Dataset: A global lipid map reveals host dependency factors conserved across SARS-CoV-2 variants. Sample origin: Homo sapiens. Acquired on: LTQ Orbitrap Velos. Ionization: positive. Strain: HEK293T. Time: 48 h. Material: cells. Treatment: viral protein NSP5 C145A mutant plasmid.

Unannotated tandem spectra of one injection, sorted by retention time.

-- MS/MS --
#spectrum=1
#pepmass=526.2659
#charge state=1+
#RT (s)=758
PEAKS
181.984: 0.162
199.995: 0.014
225.980: 0.012
288.310: 1.000
359.312: 0.012
507.483: 0.027
508.475: 0.020

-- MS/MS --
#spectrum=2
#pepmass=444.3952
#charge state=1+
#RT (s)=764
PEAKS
233.162: 0.091
277.142: 0.063
301.315: 0.067
313.227: 0.064
318.258: 0.073
345.383: 0.108
346.276: 0.058
355.356: 0.066
359.388: 0.093
361.310: 0.058
373.311: 0.180
374.389: 0.075
385.307: 0.074
393.379: 0.059
401.449: 0.082
402.400: 0.109
407.500: 0.062
408.483: 0.126
416.351: 0.105
425.414: 1.000
426.376: 0.782
427.370: 0.113

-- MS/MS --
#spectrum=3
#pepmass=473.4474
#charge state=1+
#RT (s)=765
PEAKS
275.215: 0.054
305.353: 0.067
306.192: 0.294
307.277: 0.162
335.278: 0.046
343.405: 0.041
361.286: 0.073
368.364: 0.092
375.346: 0.068
389.286: 0.061
403.370: 0.061
413.360: 0.121
415.264: 0.305
417.351: 0.330
427.408: 0.046
429.366: 0.051
431.410: 0.127
437.502: 0.049
441.422: 0.070
445.536: 0.075
455.378: 1.000
456.342: 0.197

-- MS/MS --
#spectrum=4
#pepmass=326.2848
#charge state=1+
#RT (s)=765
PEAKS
325.181: 0.022
325.274: 0.382
326.012: 0.005
326.099: 0.020
326.158: 0.010
326.191: 0.118
326.226: 0.007
326.256: 0.017
326.285: 1.000
326.343: 0.036
326.373: 0.052

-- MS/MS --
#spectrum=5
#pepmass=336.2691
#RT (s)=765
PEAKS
335.166: 0.006
335.257: 0.202
336.001: 0.008
336.081: 0.017
336.175: 0.035
336.269: 1.000
336.328: 0.031

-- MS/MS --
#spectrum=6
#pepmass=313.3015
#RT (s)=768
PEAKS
69.086: 0.231
81.110: 0.426
95.030: 0.537
96.100: 0.201
97.081: 0.635
98.129: 0.251
109.062: 0.305
110.037: 0.262
111.112: 0.319
121.136: 0.266
122.143: 0.348
123.122: 0.174
135.162: 0.339
136.052: 0.429
149.158: 0.311
150.120: 0.411
163.209: 0.289
164.150: 0.407
177.171: 0.177
178.154: 0.227
248.308: 1.000
266.311: 0.681

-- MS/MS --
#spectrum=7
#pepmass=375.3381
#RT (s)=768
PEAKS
97.102: 0.602
109.101: 0.300
123.117: 0.453
163.149: 0.355
193.124: 0.261
261.221: 0.355
291.268: 0.266
305.249: 0.449
312.296: 0.432
317.286: 0.267
344.243: 0.301
357.316: 1.000

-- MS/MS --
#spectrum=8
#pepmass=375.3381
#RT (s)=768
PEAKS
137.056: 0.023
179.208: 0.033
181.149: 0.028
217.173: 0.027
233.278: 0.024
251.299: 0.033
259.219: 0.029
263.269: 0.041
277.310: 0.040
279.262: 0.025
287.275: 0.045
291.307: 0.032
305.258: 0.057
311.349: 0.163
312.331: 0.251
313.340: 1.000
317.343: 0.026
319.341: 0.042
333.352: 0.038
339.313: 0.042
356.371: 0.050
357.347: 0.345

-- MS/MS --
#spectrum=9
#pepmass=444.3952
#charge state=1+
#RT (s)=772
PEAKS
233.221: 0.384
234.218: 0.149
275.131: 0.068
283.339: 0.102
289.098: 0.089
330.302: 0.068
331.287: 0.074
332.315: 0.081
345.390: 0.110
346.380: 0.115
356.338: 0.065
359.339: 0.086
373.375: 0.063
374.311: 0.109
386.366: 0.139
402.398: 0.125
408.410: 0.163
412.240: 0.064
416.440: 0.094
425.427: 0.765
426.409: 1.000
427.291: 0.153

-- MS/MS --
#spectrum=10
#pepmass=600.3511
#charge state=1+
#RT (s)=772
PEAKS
103.054: 0.010
105.070: 1.000
131.086: 0.016
250.136: 0.013
251.144: 0.024
301.159: 0.017
323.168: 0.032
328.183: 0.040
391.206: 0.074
401.215: 0.038
406.230: 0.224
427.231: 0.101

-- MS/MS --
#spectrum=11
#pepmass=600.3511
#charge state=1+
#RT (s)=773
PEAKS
131.049: 0.014
297.119: 0.021
323.177: 0.034
399.323: 0.017
401.189: 1.000
406.205: 0.410
406.823: 0.016
427.201: 0.366
477.227: 0.044
479.201: 0.083
503.482: 0.015
505.175: 0.730
542.469: 0.017
581.447: 0.058
582.458: 0.053
583.468: 0.021

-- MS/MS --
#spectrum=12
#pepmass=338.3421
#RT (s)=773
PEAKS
256.264: 0.101
338.342: 1.000

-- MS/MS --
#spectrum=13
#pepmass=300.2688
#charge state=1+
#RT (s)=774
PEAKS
299.167: 0.021
299.258: 0.099
300.091: 0.038
300.146: 0.159
300.177: 0.139
300.212: 0.006
300.241: 0.016
300.269: 1.000
300.333: 0.008

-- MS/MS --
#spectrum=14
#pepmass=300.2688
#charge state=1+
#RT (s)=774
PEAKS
123.164: 0.078
128.094: 0.127
141.087: 0.083
157.207: 0.105
160.190: 0.167
170.103: 0.123
172.082: 0.099
173.134: 0.179
189.024: 0.181
202.145: 0.320
208.098: 0.131
215.101: 0.099
229.228: 0.088
230.252: 0.114
240.288: 0.121
244.154: 0.343
253.281: 0.161
254.239: 0.390
269.332: 0.323
271.173: 0.231
282.269: 1.000
283.324: 0.757

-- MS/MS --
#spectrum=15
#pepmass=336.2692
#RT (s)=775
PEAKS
335.170: 0.006
335.257: 0.192
336.005: 0.006
336.084: 0.017
336.176: 0.038
336.211: 0.007
336.238: 0.017
336.269: 1.000
336.330: 0.015

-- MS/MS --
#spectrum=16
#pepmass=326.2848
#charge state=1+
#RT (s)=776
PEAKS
325.179: 0.016
325.274: 0.312
325.329: 0.019
326.099: 0.018
326.160: 0.005
326.191: 0.107
326.284: 1.000
326.341: 0.020
326.374: 0.039

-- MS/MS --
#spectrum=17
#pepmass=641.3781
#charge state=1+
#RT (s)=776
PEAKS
443.372: 0.052
463.308: 0.218
464.297: 0.057
474.390: 0.071
536.059: 0.051
537.341: 0.042
539.693: 0.051
540.460: 0.044
554.483: 0.083
559.449: 0.065
581.560: 0.145
582.573: 0.095
583.497: 0.603
594.502: 0.045
595.564: 0.073
596.550: 0.054
604.559: 0.048
605.488: 0.078
613.524: 0.046
622.504: 0.200
623.492: 1.000
624.495: 0.346

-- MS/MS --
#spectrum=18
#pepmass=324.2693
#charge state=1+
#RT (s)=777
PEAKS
323.167: 0.009
323.257: 0.108
324.088: 0.011
324.177: 0.046
324.269: 1.000
324.321: 0.103

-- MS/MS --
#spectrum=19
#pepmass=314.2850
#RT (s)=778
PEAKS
313.105: 0.005
313.183: 0.017
313.274: 0.381
313.329: 0.176
313.365: 0.011
314.017: 0.017
314.098: 0.032
314.159: 0.010
314.191: 0.195
314.259: 0.025
314.285: 1.000
314.334: 0.096

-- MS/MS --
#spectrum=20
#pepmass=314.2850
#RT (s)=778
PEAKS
121.159: 0.247
173.170: 0.381
187.196: 0.704
189.200: 0.554
206.206: 0.256
211.217: 0.287
230.226: 0.584
240.153: 0.435
243.185: 0.593
244.195: 0.690
258.322: 0.379
271.303: 0.684
272.253: 0.873
278.122: 0.385
283.770: 0.410
286.355: 1.000
295.367: 0.560
297.345: 0.754
300.250: 0.449
303.210: 0.410
304.224: 0.258
305.226: 0.384

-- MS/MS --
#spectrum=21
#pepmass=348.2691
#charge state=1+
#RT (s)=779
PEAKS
347.164: 0.005
347.257: 0.183
347.332: 0.130
348.090: 0.013
348.177: 0.023
348.238: 0.054
348.269: 1.000
348.326: 0.098

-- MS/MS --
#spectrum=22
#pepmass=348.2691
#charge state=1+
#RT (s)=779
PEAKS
111.127: 0.161
125.152: 0.103
135.142: 0.129
137.135: 0.298
149.087: 0.166
151.133: 0.116
153.155: 0.375
189.180: 0.197
193.216: 0.225
221.207: 0.178
222.247: 0.111
224.236: 0.294
232.233: 0.110
235.263: 0.283
236.192: 0.104
249.241: 1.000
263.258: 0.437
277.263: 0.608
291.267: 0.224
292.348: 0.430
306.370: 0.369
330.410: 0.318

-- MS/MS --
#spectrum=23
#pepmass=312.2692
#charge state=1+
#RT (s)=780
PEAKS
311.167: 0.015
311.258: 0.059
311.295: 0.501
311.323: 0.007
311.348: 0.006
311.359: 0.007
312.001: 0.008
312.085: 0.024
312.141: 0.006
312.178: 0.055
312.270: 1.000
312.298: 0.095
312.325: 0.368
312.360: 0.033

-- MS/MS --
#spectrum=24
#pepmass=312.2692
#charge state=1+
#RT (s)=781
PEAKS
109.115: 0.237
121.117: 0.222
136.107: 0.114
137.162: 0.136
150.062: 0.422
173.083: 0.183
180.204: 0.168
185.042: 0.300
199.182: 0.189
200.190: 0.150
202.138: 0.149
210.243: 0.109
213.227: 0.164
219.177: 0.110
227.127: 0.823
229.278: 0.122
241.255: 0.110
265.727: 0.207
269.283: 0.569
294.175: 1.000
297.355: 0.144
303.006: 0.295

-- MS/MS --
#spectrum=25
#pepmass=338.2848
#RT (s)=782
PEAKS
256.264: 0.119
338.285: 1.000

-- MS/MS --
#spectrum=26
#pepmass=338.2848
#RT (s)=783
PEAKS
149.196: 0.010
170.144: 0.012
175.132: 0.012
185.139: 0.018
187.202: 0.011
193.247: 0.012
212.202: 0.018
213.132: 0.011
226.188: 0.011
227.247: 0.013
238.270: 0.011
239.244: 0.013
240.275: 0.011
241.186: 0.015
245.258: 0.014
256.259: 1.000
267.244: 0.014
281.254: 0.030
282.277: 0.019
303.362: 0.159
320.181: 0.036
321.380: 0.193

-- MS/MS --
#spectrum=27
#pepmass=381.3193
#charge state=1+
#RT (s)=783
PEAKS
97.047: 0.122
109.061: 0.272
111.131: 0.182
123.058: 0.234
125.046: 0.087
137.086: 0.215
179.233: 0.105
191.142: 0.093
205.151: 0.111
233.265: 0.079
257.236: 0.171
269.266: 0.082
271.209: 0.089
285.286: 0.086
297.365: 0.082
323.342: 0.109
325.313: 0.103
329.408: 0.086
339.379: 0.101
345.405: 0.098
362.388: 0.266
363.356: 1.000

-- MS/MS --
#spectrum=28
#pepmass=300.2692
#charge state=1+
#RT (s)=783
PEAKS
299.166: 0.018
299.258: 0.090
300.092: 0.044
300.145: 0.186
300.176: 0.141
300.238: 0.023
300.269: 1.000
300.333: 0.012

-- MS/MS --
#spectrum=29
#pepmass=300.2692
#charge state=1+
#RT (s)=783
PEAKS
99.084: 0.086
123.150: 0.078
130.126: 0.096
151.893: 0.070
159.200: 0.361
160.153: 0.087
162.122: 0.109
172.825: 0.368
187.216: 0.140
190.119: 0.128
198.171: 0.091
201.224: 0.222
208.097: 0.067
211.245: 0.071
215.243: 0.405
225.208: 0.079
230.211: 0.196
240.219: 0.198
242.273: 0.124
255.080: 0.127
283.344: 1.000
285.242: 0.156

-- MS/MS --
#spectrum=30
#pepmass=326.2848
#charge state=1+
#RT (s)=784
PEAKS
171.128: 0.310
183.166: 0.549
188.206: 0.566
199.154: 0.403
200.168: 0.685
201.253: 0.290
202.140: 0.353
213.199: 0.551
214.235: 0.829
215.160: 0.611
227.231: 1.000
241.231: 0.684
252.169: 0.442
255.253: 0.891
256.311: 0.446
269.290: 0.500
270.265: 0.348
284.332: 0.500
307.292: 0.497
308.246: 0.950
309.346: 0.351
312.208: 0.494

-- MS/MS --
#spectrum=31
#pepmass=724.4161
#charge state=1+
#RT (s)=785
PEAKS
209.212: 0.017
315.303: 0.041
343.225: 0.296
419.285: 1.000
421.167: 0.021
447.256: 0.052
495.315: 0.191
497.340: 0.083
523.344: 0.280
525.320: 0.129
601.374: 0.463
602.148: 0.026
603.316: 0.016
629.543: 0.031
705.706: 0.026
706.622: 0.051
707.489: 0.030

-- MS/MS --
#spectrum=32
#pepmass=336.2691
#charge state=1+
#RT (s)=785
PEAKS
335.165: 0.008
335.256: 0.182
336.003: 0.005
336.084: 0.017
336.174: 0.035
336.206: 0.006
336.237: 0.021
336.269: 1.000
336.329: 0.016

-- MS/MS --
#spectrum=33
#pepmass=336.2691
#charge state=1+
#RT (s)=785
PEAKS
196.048: 0.246
210.158: 0.288
211.159: 0.337
223.134: 0.379
224.207: 0.776
225.152: 0.250
237.178: 0.359
238.216: 0.684
239.189: 0.261
240.297: 0.217
247.254: 0.178
251.285: 0.782
252.266: 0.460
265.127: 0.542
266.212: 0.432
279.298: 0.347
280.219: 0.592
294.302: 0.558
301.269: 0.365
317.324: 0.406
318.373: 0.817
319.321: 1.000

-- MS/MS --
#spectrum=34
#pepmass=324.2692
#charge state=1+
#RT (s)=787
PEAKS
81.065: 0.195
163.049: 0.226
165.167: 0.295
179.152: 0.172
184.052: 0.238
186.089: 0.190
200.172: 0.209
211.195: 0.305
214.170: 0.417
225.157: 0.435
226.191: 0.292
227.178: 0.562
228.256: 0.271
239.226: 0.403
267.313: 0.591
268.206: 0.505
281.322: 0.567
282.205: 0.236
295.322: 0.175
296.162: 1.000
306.218: 0.564
309.275: 0.247

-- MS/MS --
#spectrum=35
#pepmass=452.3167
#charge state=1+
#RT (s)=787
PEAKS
125.968: 0.307
147.814: 0.347
166.086: 0.784
214.847: 0.345
223.796: 0.424
243.012: 0.332
266.178: 0.603
276.823: 0.358
285.010: 0.357
285.222: 0.562
324.050: 0.302
335.728: 0.388
369.243: 1.000
410.346: 0.657
418.487: 0.325
420.270: 0.361
424.362: 0.793
434.292: 0.642
434.348: 0.773
435.330: 0.672

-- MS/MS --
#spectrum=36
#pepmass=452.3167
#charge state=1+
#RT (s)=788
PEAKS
266.224: 0.211
285.185: 0.143
300.298: 0.072
328.266: 0.071
340.335: 0.086
364.315: 0.075
367.344: 0.097
369.321: 0.261
375.376: 0.072
379.353: 0.062
382.255: 0.145
392.358: 0.159
394.408: 0.171
395.400: 0.062
396.394: 0.097
406.400: 0.103
410.281: 0.271
420.235: 0.288
424.332: 0.317
433.358: 0.375
434.347: 1.000
435.325: 0.893

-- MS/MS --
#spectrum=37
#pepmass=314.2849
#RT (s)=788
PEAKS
313.104: 0.011
313.183: 0.018
313.274: 0.314
313.329: 0.187
314.016: 0.020
314.099: 0.031
314.159: 0.013
314.192: 0.181
314.258: 0.026
314.285: 1.000
314.341: 0.074

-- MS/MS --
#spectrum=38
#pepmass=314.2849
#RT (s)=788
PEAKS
159.151: 0.114
160.097: 0.260
169.144: 0.167
175.210: 0.179
178.164: 0.184
187.227: 0.295
192.098: 0.124
200.190: 0.197
203.259: 0.201
206.106: 0.126
241.256: 0.147
243.240: 0.215
254.322: 0.343
256.218: 0.178
258.270: 0.306
268.314: 0.621
271.160: 0.367
296.348: 1.000
300.226: 0.138
304.940: 0.165
306.301: 0.150
309.136: 0.120

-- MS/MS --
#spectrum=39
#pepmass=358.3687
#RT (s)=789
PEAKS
357.241: 0.018
357.318: 0.041
357.356: 0.274
358.172: 0.005
358.218: 0.006
358.255: 0.122
358.300: 0.011
358.324: 0.036
358.368: 1.000

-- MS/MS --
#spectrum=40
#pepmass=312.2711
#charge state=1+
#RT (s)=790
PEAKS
228.233: 0.007
229.236: 0.012
312.270: 1.000

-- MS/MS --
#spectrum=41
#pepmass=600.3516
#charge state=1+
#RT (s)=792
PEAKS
297.250: 0.022
323.189: 0.035
399.340: 0.016
401.224: 1.000
402.192: 0.011
406.258: 0.183
427.266: 0.333
477.307: 0.041
478.671: 0.012
479.310: 0.063
504.384: 0.119
505.308: 0.738
542.528: 0.019
581.508: 0.064
582.482: 0.047
583.396: 0.016

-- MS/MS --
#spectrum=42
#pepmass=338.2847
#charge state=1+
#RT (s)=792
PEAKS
256.264: 0.126
338.285: 1.000

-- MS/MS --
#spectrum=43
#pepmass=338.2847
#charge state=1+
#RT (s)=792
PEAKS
87.974: 0.021
111.133: 0.033
149.127: 0.022
163.178: 0.023
170.154: 0.042
179.115: 0.044
186.185: 0.019
226.230: 0.034
227.226: 0.036
238.223: 0.050
239.821: 0.023
242.157: 0.035
253.276: 0.024
254.282: 0.038
256.259: 1.000
268.320: 0.066
278.291: 0.023
303.332: 0.271
310.284: 0.023
319.311: 0.017
320.294: 0.074
323.365: 0.025

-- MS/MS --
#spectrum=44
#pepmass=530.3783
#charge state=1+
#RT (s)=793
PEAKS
331.291: 0.310
332.269: 0.536
361.290: 0.072
362.372: 0.431
363.381: 0.604
424.487: 0.065
429.516: 0.117
431.525: 0.107
443.303: 0.384
459.479: 0.069
469.574: 0.088
470.469: 0.119
471.513: 0.152
472.391: 0.686
483.439: 0.073
484.496: 0.090
488.371: 0.109
495.565: 0.065
502.517: 0.104
511.479: 1.000
512.448: 0.930
513.498: 0.313

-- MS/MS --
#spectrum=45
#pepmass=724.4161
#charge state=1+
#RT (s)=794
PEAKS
209.083: 0.015
315.242: 0.022
343.175: 0.292
419.243: 1.000
447.281: 0.046
495.300: 0.172
497.300: 0.045
523.307: 0.233
525.243: 0.075
601.342: 0.333
603.393: 0.011
629.384: 0.026
705.448: 0.016
706.510: 0.035
707.351: 0.050

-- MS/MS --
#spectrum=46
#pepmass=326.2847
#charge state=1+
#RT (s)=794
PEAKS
159.176: 0.399
168.976: 0.136
171.135: 0.359
173.212: 0.182
183.153: 0.145
187.193: 0.198
198.163: 0.150
205.024: 0.125
214.263: 0.333
216.223: 0.161
227.219: 0.371
228.158: 0.500
229.200: 0.134
231.264: 0.152
242.121: 0.459
256.249: 0.304
258.044: 0.130
266.269: 0.193
269.336: 1.000
270.322: 0.448
298.308: 0.276
307.338: 0.360

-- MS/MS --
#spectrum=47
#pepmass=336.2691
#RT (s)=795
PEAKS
335.167: 0.008
335.257: 0.172
335.999: 0.008
336.082: 0.016
336.177: 0.039
336.270: 1.000
336.329: 0.026

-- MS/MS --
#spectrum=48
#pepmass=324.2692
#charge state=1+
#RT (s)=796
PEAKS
97.114: 0.563
145.143: 0.323
158.905: 0.382
185.103: 0.533
186.080: 0.563
197.188: 1.000
199.171: 0.623
200.179: 0.420
212.129: 0.390
213.242: 0.544
224.207: 0.347
227.219: 0.640
228.173: 0.392
239.172: 0.381
240.268: 0.998
253.317: 0.714
277.301: 0.341
289.324: 0.295
296.278: 0.536
306.257: 0.509
307.252: 0.537
310.226: 0.952

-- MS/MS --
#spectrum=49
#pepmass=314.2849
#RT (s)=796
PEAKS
313.105: 0.007
313.181: 0.015
313.274: 0.246
313.301: 0.017
313.329: 0.087
313.364: 0.010
314.016: 0.020
314.100: 0.029
314.158: 0.010
314.191: 0.152
314.285: 1.000
314.333: 0.080

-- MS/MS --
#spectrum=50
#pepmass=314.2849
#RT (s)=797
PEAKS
98.010: 0.104
132.170: 0.106
141.026: 0.227
149.166: 0.199
159.193: 0.261
175.195: 0.177
187.224: 0.151
206.192: 0.315
226.053: 0.153
230.271: 0.435
242.248: 0.193
257.320: 1.000
270.299: 0.162
272.171: 0.456
282.301: 0.185
286.339: 0.572
297.292: 0.334
303.093: 0.411
304.184: 0.108
306.215: 0.204
307.178: 0.182
308.143: 0.104

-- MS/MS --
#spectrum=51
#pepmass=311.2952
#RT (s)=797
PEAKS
310.161: 0.023
310.253: 0.185
310.303: 0.018
311.088: 0.016
311.168: 0.015
311.295: 1.000
311.348: 0.015

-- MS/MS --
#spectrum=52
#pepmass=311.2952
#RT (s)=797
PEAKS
95.099: 0.389
123.080: 0.132
125.160: 0.229
139.167: 0.174
145.171: 0.206
149.120: 0.685
157.143: 0.208
159.068: 0.203
173.209: 0.381
184.219: 0.315
185.223: 0.444
187.170: 0.148
201.226: 0.134
227.199: 0.699
237.220: 0.161
247.276: 0.176
254.728: 0.157
265.260: 0.325
267.016: 0.156
275.327: 0.281
293.301: 1.000
294.349: 0.129

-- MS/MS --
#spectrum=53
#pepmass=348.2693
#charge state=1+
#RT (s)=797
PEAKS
153.127: 0.005
348.269: 1.000

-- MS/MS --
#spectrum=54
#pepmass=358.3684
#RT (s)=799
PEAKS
357.241: 0.022
357.317: 0.042
357.356: 0.321
357.391: 0.005
358.221: 0.009
358.255: 0.144
358.301: 0.007
358.323: 0.024
358.368: 1.000
358.402: 0.016
358.434: 0.007

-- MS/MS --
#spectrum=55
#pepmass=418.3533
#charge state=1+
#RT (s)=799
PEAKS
311.306: 0.556
320.187: 0.011
334.298: 0.011
367.369: 0.021
376.279: 0.011
386.425: 0.021
390.329: 0.013
398.693: 0.013
401.279: 1.000

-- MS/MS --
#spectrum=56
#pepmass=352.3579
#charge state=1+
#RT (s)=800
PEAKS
270.280: 0.232
352.358: 1.000

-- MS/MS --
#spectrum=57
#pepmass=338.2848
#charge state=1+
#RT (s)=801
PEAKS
256.264: 0.080
303.306: 0.005
321.316: 0.005
338.285: 1.000

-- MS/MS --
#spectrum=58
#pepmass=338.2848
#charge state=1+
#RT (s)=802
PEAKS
111.150: 0.050
114.146: 0.028
142.171: 0.034
156.114: 0.065
170.160: 0.038
172.190: 0.016
195.221: 0.061
197.179: 0.027
198.251: 0.023
207.258: 0.022
221.250: 0.032
226.261: 0.032
227.259: 0.047
256.308: 1.000
282.330: 0.029
292.306: 0.017
294.296: 0.018
295.214: 0.018
303.341: 0.541
321.341: 0.958
322.096: 0.041
331.238: 0.022

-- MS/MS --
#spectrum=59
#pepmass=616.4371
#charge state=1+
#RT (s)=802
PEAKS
255.174: 0.118
271.199: 0.051
299.195: 0.334
317.280: 0.108
417.506: 0.018
449.193: 0.068
511.450: 0.025
528.563: 0.016
529.481: 0.034
534.558: 0.019
553.506: 0.099
555.589: 0.016
556.639: 0.017
557.801: 0.030
558.495: 0.068
579.812: 0.015
580.777: 0.022
581.554: 0.039
596.960: 0.040
597.616: 0.201
598.663: 0.446
599.457: 1.000

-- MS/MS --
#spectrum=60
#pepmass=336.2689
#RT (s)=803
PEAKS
335.167: 0.008
335.256: 0.175
336.001: 0.007
336.084: 0.015
336.176: 0.041
336.269: 1.000
336.328: 0.025
